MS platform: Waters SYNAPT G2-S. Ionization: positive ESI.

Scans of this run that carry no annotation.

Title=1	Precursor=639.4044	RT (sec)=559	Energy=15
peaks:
125.0584 <19>; 147.0794 <20>; 184.8935 <17>; 199.0950 <26>; 232.8190 <18>; 259.9687 <19>; 333.0982 <20>; 338.1059 <20>;
353.2318 <29>; 368.7769 <23>; 368.8996 <20>; 410.7493 <20>; 417.7403 <44>; 447.2933 <21>; 476.2782 <31>; 476.2874 <19>;
482.4199 <22>; 498.3001 <18>; 520.3032 <24>; 520.3177 <23>; 542.3147 <18>; 542.8306 <18>; 550.3212 <29>; 557.8575 <19>;
564.3359 <24>; 564.8354 <54>; 569.4949 <19>; 572.3353 <19>; 572.8270 <22>; 573.8267 <21>; 581.0164 <25>; 596.3223 <27>;
598.0757 <17>; 601.6472 <22>; 608.7542 <19>; 639.4109 <100>
//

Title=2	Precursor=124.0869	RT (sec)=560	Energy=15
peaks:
105.0894 <76>; 106.9290 <89>; 113.1315 <50>; 120.0066 <84>; 120.9224 <66>; 124.0874 <100>
//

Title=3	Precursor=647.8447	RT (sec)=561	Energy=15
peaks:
105.0686 <25>; 148.9711 <21>; 184.8854 <18>; 201.8622 <18>; 216.0875 <37>; 216.8396 <27>; 217.8317 <30>; 225.0319 <23>;
240.9556 <100>; 259.2115 <19>; 261.2254 <22>; 265.1620 <26>; 317.1367 <45>; 341.1256 <31>; 362.7880 <32>; 375.7184 <35>;
386.1776 <22>; 399.7155 <28>; 422.7349 <30>; 428.7664 <26>; 442.7021 <19>; 451.7518 <30>; 465.2013 <19>; 477.0807 <25>;
484.7361 <23>; 494.0360 <20>; 514.7828 <33>; 524.6627 <30>; 529.2731 <24>; 547.0868 <31>; 552.8962 <40>; 559.8506 <19>;
583.9927 <24>; 609.8042 <34>; 614.8887 <45>; 631.4473 <57>
//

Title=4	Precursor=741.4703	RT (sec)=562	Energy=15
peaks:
170.0926 <3>; 184.0731 <2>; 202.1853 <2>; 215.0885 <2>; 216.8360 <4>; 288.8104 <2>; 315.1752 <2>; 320.1143 <2>;
330.1193 <2>; 333.1798 <2>; 384.7014 <2>; 440.7603 <2>; 442.4461 <2>; 481.2340 <4>; 492.9094 <2>; 506.9259 <2>;
508.6831 <2>; 553.2971 <4>; 565.2925 <3>; 594.6957 <2>; 603.2986 <2>; 604.7382 <2>; 619.0196 <3>; 624.8228 <3>;
632.8340 <2>; 634.9872 <4>; 641.3333 <4>; 641.3553 <5>; 642.3354 <2>; 645.3760 <2>; 683.0129 <2>; 706.3619 <2>;
714.1335 <3>; 714.4371 <2>; 725.5864 <2>; 741.4717 <100>
//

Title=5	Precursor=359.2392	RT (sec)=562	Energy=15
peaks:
107.0717 <4>; 144.0560 <4>; 156.8803 <10>; 168.0879 <5>; 175.1104 <10>; 184.1116 <4>; 184.8927 <5>; 196.1003 <4>;
213.0586 <9>; 216.1135 <4>; 224.0265 <6>; 225.1176 <10>; 226.9735 <4>; 235.0269 <10>; 258.9915 <6>; 276.1331 <6>;
278.1306 <5>; 318.2128 <5>; 321.2438 <6>; 328.1883 <10>; 340.2866 <7>; 341.2870 <5>; 352.3232 <6>; 359.2411 <100>
//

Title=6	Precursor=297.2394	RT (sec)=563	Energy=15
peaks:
101.8908 <50>; 104.0474 <43>; 111.9607 <91>; 112.9736 <76>; 125.0839 <50>; 126.0990 <51>; 134.9639 <48>; 136.9909 <53>;
148.8946 <52>; 155.9053 <67>; 161.0253 <60>; 164.0643 <55>; 164.9820 <48>; 167.0733 <57>; 175.9816 <40>; 176.1949 <53>;
179.7906 <53>; 180.9993 <69>; 183.9398 <50>; 195.0918 <45>; 200.0791 <40>; 200.1180 <78>; 206.1140 <40>; 216.8716 <45>;
217.1218 <67>; 223.0976 <74>; 224.0298 <48>; 225.9434 <50>; 230.7419 <98>; 256.8490 <52>; 261.9841 <100>; 268.9461 <41>;
279.8220 <48>; 285.9297 <47>; 293.6794 <66>; 294.2813 <83>
//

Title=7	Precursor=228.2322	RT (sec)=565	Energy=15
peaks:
116.1050 <63>; 132.0832 <100>; 141.0698 <89>; 170.0727 <68>; 184.0983 <66>; 185.0862 <97>; 187.1250 <86>; 213.1159 <43>
//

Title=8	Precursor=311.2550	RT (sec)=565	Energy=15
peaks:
121.0313 <22>; 129.0692 <18>; 131.0854 <16>; 150.0573 <34>; 172.9921 <19>; 189.0883 <16>; 199.0742 <20>; 229.0312 <14>;
262.9868 <13>; 271.1414 <16>; 311.2524 <100>
//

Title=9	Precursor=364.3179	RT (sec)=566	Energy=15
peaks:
107.0857 <63>; 147.1003 <37>; 212.0739 <39>; 232.0931 <37>; 234.1073 <80>; 254.0659 <100>; 270.2056 <76>; 296.1723 <37>;
311.0726 <37>; 328.8128 <61>
//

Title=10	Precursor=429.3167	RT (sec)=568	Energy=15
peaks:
216.0462 <1>; 270.7021 <1>; 311.2900 <1>; 371.3605 <1>; 404.7005 <1>; 429.3163 <100>
//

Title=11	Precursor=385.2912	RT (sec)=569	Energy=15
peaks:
145.0246 <1>; 162.1300 <1>; 168.8946 <1>; 184.8878 <2>; 229.1171 <1>; 268.0687 <2>; 275.1225 <1>; 280.0728 <1>;
282.2809 <1>; 289.1079 <1>; 290.1553 <1>; 290.7015 <1>; 292.7149 <2>; 304.7729 <1>; 326.3526 <2>; 338.3768 <1>;
345.8930 <1>; 347.2967 <1>; 371.2370 <1>; 385.2903 <100>
//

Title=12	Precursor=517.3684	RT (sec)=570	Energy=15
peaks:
103.9307 <50>; 149.0408 <43>; 161.8272 <36>; 176.9382 <33>; 178.8827 <36>; 184.8905 <40>; 187.1138 <60>; 193.0854 <79>;
217.0099 <100>; 236.8601 <36>; 250.0980 <57>; 256.8887 <67>; 258.0098 <45>; 279.0714 <43>; 288.2125 <33>; 329.1133 <38>;
335.9064 <45>; 343.2206 <38>; 345.1963 <38>; 346.7921 <50>; 363.1127 <62>; 391.4218 <64>; 401.9075 <45>; 428.3859 <50>;
429.4028 <40>; 441.7938 <40>; 446.3913 <64>; 453.2589 <36>; 460.2511 <38>; 474.5671 <36>; 480.0742 <36>; 496.2632 <57>;
501.3833 <86>; 509.7764 <57>; 517.3607 <79>; 517.3740 <42>
//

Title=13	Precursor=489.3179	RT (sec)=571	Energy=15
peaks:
126.0278 <43>; 161.0993 <50>; 183.0662 <47>; 184.8863 <39>; 216.8393 <51>; 227.0840 <38>; 231.0947 <29>; 280.9604 <21>;
286.8116 <21>; 317.8677 <21>; 324.2368 <23>; 333.8384 <39>; 347.9853 <100>; 351.1543 <21>; 351.2725 <23>; 353.8069 <47>;
355.2146 <29>; 386.8046 <32>; 405.1881 <77>; 407.1899 <59>; 423.1811 <38>; 433.1887 <29>; 446.2387 <26>; 446.2716 <21>;
455.2752 <35>; 461.2032 <33>; 473.4729 <32>; 474.3246 <30>; 489.3154 <51>
//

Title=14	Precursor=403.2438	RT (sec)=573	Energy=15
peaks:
184.8924 <4>; 186.9826 <1>; 198.8663 <3>; 200.8635 <2>; 204.0598 <4>; 212.2233 <6>; 216.8135 <2>; 222.8389 <2>;
224.9969 <2>; 250.8077 <4>; 253.1492 <3>; 257.0731 <2>; 276.2298 <1>; 280.1460 <3>; 282.0073 <5>; 283.2627 <8>;
284.2646 <3>; 292.3429 <2>; 300.3142 <1>; 302.0742 <1>; 302.1516 <2>; 307.6833 <1>; 308.3372 <2>; 323.8214 <1>;
351.1770 <2>; 355.1409 <1>; 392.0462 <1>; 394.7513 <1>; 403.2445 <100>
//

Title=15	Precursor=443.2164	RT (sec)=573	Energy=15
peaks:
132.0805 <100>; 160.9353 <32>; 161.1352 <53>; 164.8086 <25>; 188.1278 <32>; 207.0340 <68>; 217.0782 <47>; 239.8170 <39>;
283.2639 <32>; 325.8484 <41>; 328.2263 <37>; 333.3070 <32>; 342.1639 <53>; 343.2155 <31>; 375.2109 <95>; 384.8100 <47>;
416.0904 <39>; 418.4608 <31>; 427.4684 <32>
//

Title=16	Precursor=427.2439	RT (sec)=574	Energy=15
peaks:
108.0866 <49>; 109.1010 <25>; 135.0305 <32>; 139.9119 <71>; 182.8963 <24>; 184.8924 <85>; 185.8907 <47>; 186.1248 <32>;
189.0143 <25>; 204.1140 <41>; 226.9472 <24>; 251.1664 <44>; 259.9300 <27>; 283.2639 <34>; 312.2911 <34>; 360.1976 <25>;
376.7560 <39>; 385.1672 <25>; 385.1834 <100>; 385.9198 <34>; 386.1859 <39>; 396.2887 <61>
//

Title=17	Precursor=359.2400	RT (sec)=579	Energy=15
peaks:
117.0707 <3>; 144.0944 <10>; 184.8908 <3>; 210.9039 <3>; 215.0599 <3>; 225.0994 <4>; 293.1438 <4>; 335.2134 <5>;
359.2379 <100>
//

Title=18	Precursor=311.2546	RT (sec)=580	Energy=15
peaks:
100.9656 <3>; 104.0844 <5>; 118.0006 <3>; 121.8448 <3>; 136.8319 <4>; 140.8532 <2>; 149.8671 <2>; 179.9287 <3>;
183.1756 <3>; 190.2053 <3>; 191.1676 <3>; 212.2520 <3>; 213.1073 <4>; 214.8137 <3>; 219.9204 <4>; 225.2863 <3>;
230.0956 <3>; 232.2817 <2>; 237.2650 <3>; 240.1740 <2>; 242.0391 <4>; 253.9323 <3>; 262.8972 <3>; 264.9412 <4>;
269.0641 <4>; 269.9683 <7>; 271.1511 <2>; 278.0720 <3>; 281.9995 <2>; 283.3484 <5>; 285.1650 <2>; 286.0182 <5>;
286.7431 <3>; 297.8300 <3>; 297.8468 <3>; 311.2541 <100>
//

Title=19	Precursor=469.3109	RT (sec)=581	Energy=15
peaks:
112.8973 <49>; 128.9520 <95>; 160.8998 <87>; 178.9701 <46>; 184.8893 <54>; 200.8598 <100>; 224.0264 <56>; 332.7292 <100>;
347.0298 <46>; 354.3135 <49>; 355.1111 <49>; 355.2677 <46>; 356.2775 <54>; 368.9347 <67>; 384.0924 <49>; 395.2035 <62>;
415.4707 <82>; 465.7660 <54>; 469.3075 <94>
//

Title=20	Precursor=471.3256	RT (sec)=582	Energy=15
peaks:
134.9137 <17>; 135.0041 <12>; 135.9463 <12>; 147.0807 <12>; 180.0062 <19>; 184.8920 <28>; 201.9697 <12>; 217.1467 <13>;
230.1090 <22>; 282.8850 <16>; 294.2487 <13>; 297.1778 <26>; 301.2115 <14>; 343.7494 <16>; 385.2523 <12>; 402.9046 <13>;
414.3036 <20>; 424.8608 <22>; 432.2214 <22>; 452.2768 <33>; 452.8119 <17>; 471.3290 <100>
//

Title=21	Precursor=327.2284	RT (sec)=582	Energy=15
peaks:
119.9566 <31>; 123.0619 <25>; 152.0609 <36>; 152.0871 <25>; 152.9683 <50>; 159.1153 <23>; 178.0806 <47>; 201.1617 <73>;
203.0647 <34>; 204.8624 <23>; 205.8516 <28>; 217.8799 <28>; 218.0973 <48>; 233.0931 <42>; 249.9201 <23>; 260.1249 <70>;
271.1188 <34>; 309.8915 <100>; 311.1913 <36>
//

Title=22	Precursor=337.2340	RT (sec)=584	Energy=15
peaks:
100.0604 <22>; 123.1050 <24>; 124.0239 <24>; 126.1431 <26>; 130.0064 <24>; 130.0582 <23>; 136.0018 <30>; 147.8518 <28>;
157.9981 <28>; 162.8281 <25>; 179.7956 <30>; 181.1844 <28>; 183.1924 <46>; 215.2645 <30>; 216.2474 <28>; 226.0096 <25>;
231.1247 <34>; 235.2752 <25>; 235.9264 <33>; 241.8621 <37>; 261.0938 <33>; 262.2363 <31>; 269.1981 <28>; 282.1918 <22>;
282.9366 <29>; 283.0934 <24>; 290.1073 <22>; 291.6840 <38>; 298.1819 <76>; 301.2215 <22>; 305.7445 <48>; 310.9151 <54>;
312.0477 <23>; 323.1005 <26>; 333.3394 <24>; 337.2354 <100>
//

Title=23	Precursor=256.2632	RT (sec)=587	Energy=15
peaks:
119.0584 <21>; 121.9353 <19>; 159.0944 <60>; 167.0593 <52>; 169.0981 <15>; 173.0813 <18>; 186.1039 <22>; 186.1262 <24>;
198.1009 <20>; 217.1339 <36>; 256.2624 <100>
//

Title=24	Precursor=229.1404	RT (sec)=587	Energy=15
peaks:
102.9527 <46>; 119.0234 <37>; 133.0765 <68>; 145.0759 <59>; 147.0925 <56>; 149.0728 <34>; 149.0875 <71>; 151.0413 <59>;
160.0829 <45>; 160.0878 <75>; 173.1043 <51>; 175.0217 <56>; 175.0999 <68>; 175.1287 <37>; 186.1118 <100>; 199.1176 <46>;
216.1375 <71>; 229.1399 <41>
//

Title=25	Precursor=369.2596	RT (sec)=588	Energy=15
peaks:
103.1011 <8>; 128.9998 <10>; 135.9873 <8>; 138.1646 <12>; 138.8615 <8>; 145.0574 <9>; 187.8761 <8>; 187.9300 <10>;
191.0750 <9>; 191.7888 <10>; 193.2119 <12>; 200.8604 <15>; 204.0363 <8>; 205.9217 <7>; 207.9259 <13>; 210.9200 <10>;
212.0387 <10>; 216.8650 <7>; 242.1805 <8>; 242.9263 <11>; 256.1055 <9>; 264.1185 <12>; 277.0197 <9>; 288.1214 <13>;
289.3434 <10>; 301.1697 <14>; 301.9019 <7>; 334.8258 <8>; 335.3726 <7>; 338.9289 <7>; 345.8727 <8>; 353.0139 <9>;
353.0962 <8>; 357.8596 <8>; 360.8963 <10>; 369.2603 <100>
//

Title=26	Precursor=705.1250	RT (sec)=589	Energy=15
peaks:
185.0796 <14>; 216.8356 <28>; 226.9507 <14>; 284.9880 <17>; 292.7512 <13>; 316.7635 <18>; 320.8690 <13>; 341.8948 <13>;
343.2236 <16>; 352.8080 <26>; 366.1677 <20>; 378.7325 <22>; 384.7854 <15>; 412.7288 <27>; 445.2558 <13>; 465.3201 <12>;
470.1166 <25>; 475.2015 <23>; 488.9726 <13>; 504.2275 <19>; 515.6505 <13>; 546.5370 <13>; 548.2703 <16>; 578.6209 <26>;
585.5763 <13>; 616.6324 <13>; 624.8416 <26>; 638.8516 <21>; 639.1857 <29>; 653.0879 <18>; 658.7401 <15>; 659.4691 <14>;
691.4888 <15>; 696.1664 <18>; 703.5964 <15>; 705.1177 <100>
//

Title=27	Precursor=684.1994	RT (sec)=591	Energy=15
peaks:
147.0660 <20>; 184.8924 <15>; 208.0310 <26>; 221.0835 <16>; 241.0463 <18>; 253.9534 <12>; 258.8964 <11>; 266.9992 <81>;
273.8709 <18>; 281.0468 <16>; 281.0532 <25>; 295.1089 <16>; 312.7906 <14>; 326.9597 <18>; 341.0160 <78>; 342.0035 <13>;
342.0145 <24>; 343.0078 <17>; 343.2274 <12>; 355.0659 <35>; 356.0691 <22>; 358.3268 <12>; 382.7632 <14>; 400.9644 <14>;
401.2635 <11>; 402.6702 <14>; 429.0880 <100>; 430.0842 <24>; 431.0717 <14>; 431.0891 <13>; 484.2993 <16>; 550.6417 <12>;
552.0144 <12>; 597.1963 <29>; 648.4537 <13>; 684.2046 <33>
//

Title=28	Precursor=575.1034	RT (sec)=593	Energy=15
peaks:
147.0649 <27>; 158.9615 <65>; 206.9004 <51>; 216.2476 <49>; 224.0276 <29>; 250.9900 <33>; 253.9917 <37>; 254.2747 <31>;
277.9897 <45>; 287.2609 <49>; 327.0962 <31>; 329.9921 <51>; 370.7754 <55>; 378.7542 <29>; 388.9568 <57>; 418.7204 <45>;
423.2708 <43>; 449.5180 <29>; 495.2276 <31>; 510.6804 <45>; 530.0325 <55>; 558.4567 <86>; 566.3739 <37>; 575.0989 <100>
//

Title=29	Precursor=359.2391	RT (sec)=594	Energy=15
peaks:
135.0026 <7>; 173.0526 <5>; 201.1208 <3>; 228.2066 <3>; 239.7477 <3>; 261.1363 <3>; 302.1579 <5>; 314.1968 <5>;
315.1359 <4>; 334.0622 <5>; 359.2383 <100>
//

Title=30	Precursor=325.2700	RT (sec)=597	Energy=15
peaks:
103.9782 <28>; 120.1237 <27>; 125.9224 <24>; 132.1129 <20>; 142.9897 <29>; 152.0159 <20>; 152.0636 <24>; 174.8588 <21>;
181.1465 <30>; 183.2378 <22>; 186.2201 <35>; 199.0461 <26>; 210.7748 <35>; 211.1135 <28>; 219.9785 <25>; 228.2211 <25>;
229.0492 <20>; 230.7492 <24>; 233.0290 <23>; 239.2710 <27>; 240.7622 <20>; 244.7701 <31>; 255.1561 <30>; 259.1058 <25>;
264.2903 <30>; 281.6918 <24>; 289.8714 <25>; 290.1067 <37>; 294.9362 <23>; 308.9078 <24>; 309.9189 <39>; 310.2995 <33>;
317.3204 <37>; 319.3105 <36>; 322.9522 <33>; 325.2733 <100>
//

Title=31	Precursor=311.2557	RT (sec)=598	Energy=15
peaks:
120.0787 <43>; 121.0290 <64>; 127.0210 <60>; 133.1018 <55>; 133.9027 <60>; 146.0693 <40>; 146.8435 <38>; 157.0615 <69>;
191.1132 <55>; 227.0854 <76>; 229.1419 <43>; 238.0811 <100>; 255.1546 <83>; 255.1684 <43>; 268.1830 <33>; 294.1851 <52>;
300.8120 <83>
//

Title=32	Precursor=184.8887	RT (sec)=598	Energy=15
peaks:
100.9467 <76>; 108.0610 <76>; 126.0891 <80>; 142.0657 <100>; 170.0753 <92>; 171.0644 <96>; 171.1016 <72>
//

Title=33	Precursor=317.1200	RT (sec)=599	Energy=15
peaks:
105.0700 <16>; 163.0970 <15>; 184.8929 <23>; 185.1283 <21>; 205.1926 <16>; 214.1603 <30>; 260.1128 <30>; 262.1078 <16>;
275.0299 <32>; 299.2409 <15>; 301.1410 <22>; 315.3901 <54>; 317.1196 <100>
//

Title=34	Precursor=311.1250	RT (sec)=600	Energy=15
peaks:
112.9192 <41>; 112.9359 <28>; 119.1262 <38>; 122.9360 <51>; 124.0215 <43>; 133.1602 <30>; 148.0314 <58>; 155.1931 <30>;
162.9102 <55>; 167.0139 <79>; 181.9895 <41>; 182.8695 <38>; 186.9337 <31>; 188.8749 <35>; 191.1283 <61>; 204.1690 <32>;
206.9861 <28>; 208.2425 <28>; 216.7974 <32>; 218.8198 <41>; 228.9798 <48>; 230.8859 <30>; 233.9975 <37>; 235.0082 <55>;
237.8141 <52>; 253.1069 <46>; 257.0695 <100>; 259.9708 <61>; 262.7712 <54>; 268.3155 <30>; 269.1526 <38>; 270.2781 <42>;
272.0976 <34>; 296.9959 <38>; 299.1427 <34>; 305.0532 <44>
//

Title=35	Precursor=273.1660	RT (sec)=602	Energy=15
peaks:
105.0693 <58>; 120.0451 <17>; 134.0924 <23>; 139.0187 <36>; 149.0837 <46>; 149.1048 <17>; 172.0047 <18>; 177.0782 <16>;
180.1992 <28>; 182.0976 <48>; 190.1581 <17>; 199.1327 <21>; 214.1379 <28>; 214.1603 <18>; 215.1305 <20>; 261.1223 <23>;
261.8196 <18>; 273.1625 <100>; 273.1696 <86>
//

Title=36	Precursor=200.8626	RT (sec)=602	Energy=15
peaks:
128.0497 <24>; 130.8230 <24>; 131.0611 <41>; 147.0874 <46>; 159.0922 <25>; 162.1046 <100>; 163.1000 <57>; 185.0827 <33>;
186.1098 <41>; 187.1127 <41>
//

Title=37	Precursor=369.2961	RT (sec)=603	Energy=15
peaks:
101.0996 <5>; 109.8959 <3>; 117.1038 <4>; 134.9369 <4>; 135.0051 <3>; 137.1004 <3>; 138.9787 <3>; 140.0406 <3>;
145.8839 <3>; 151.9834 <3>; 165.1635 <3>; 170.1267 <11>; 194.8963 <5>; 202.1741 <6>; 205.0369 <5>; 207.0433 <3>;
232.8322 <3>; 253.0436 <6>; 255.2528 <3>; 255.9271 <3>; 264.2975 <3>; 290.7070 <5>; 301.1221 <3>; 310.3098 <4>;
313.1993 <4>; 322.9317 <3>; 332.2151 <6>; 339.7180 <5>; 343.0577 <3>; 346.1830 <5>; 350.4156 <3>; 357.2353 <3>;
358.7546 <8>; 362.4092 <4>; 366.9123 <4>; 369.2961 <100>
//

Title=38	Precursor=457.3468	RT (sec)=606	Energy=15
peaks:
131.8947 <23>; 155.1550 <30>; 158.0623 <35>; 184.8879 <25>; 265.0694 <28>; 278.9979 <32>; 281.0517 <21>; 300.1434 <25>;
323.0417 <21>; 331.1748 <31>; 337.8105 <27>; 419.2484 <45>; 457.3466 <100>
//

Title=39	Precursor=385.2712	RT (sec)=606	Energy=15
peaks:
162.8849 <87>; 184.8887 <100>; 200.1326 <18>; 200.8668 <15>; 205.0966 <13>; 210.1098 <26>; 252.8746 <15>; 263.9641 <13>;
269.2453 <13>; 272.1561 <38>; 285.1448 <15>; 317.1355 <13>; 341.0324 <21>; 344.1391 <21>; 345.1511 <37>; 360.1703 <25>
//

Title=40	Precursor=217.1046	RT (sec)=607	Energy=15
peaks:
116.0650 <33>; 118.0630 <62>; 123.0783 <87>; 131.0717 <33>; 133.0599 <44>; 136.0890 <89>; 142.0761 <93>; 150.0764 <44>;
162.0993 <40>; 171.0791 <38>; 174.0749 <51>; 177.0497 <40>; 187.0837 <100>; 217.1049 <53>
//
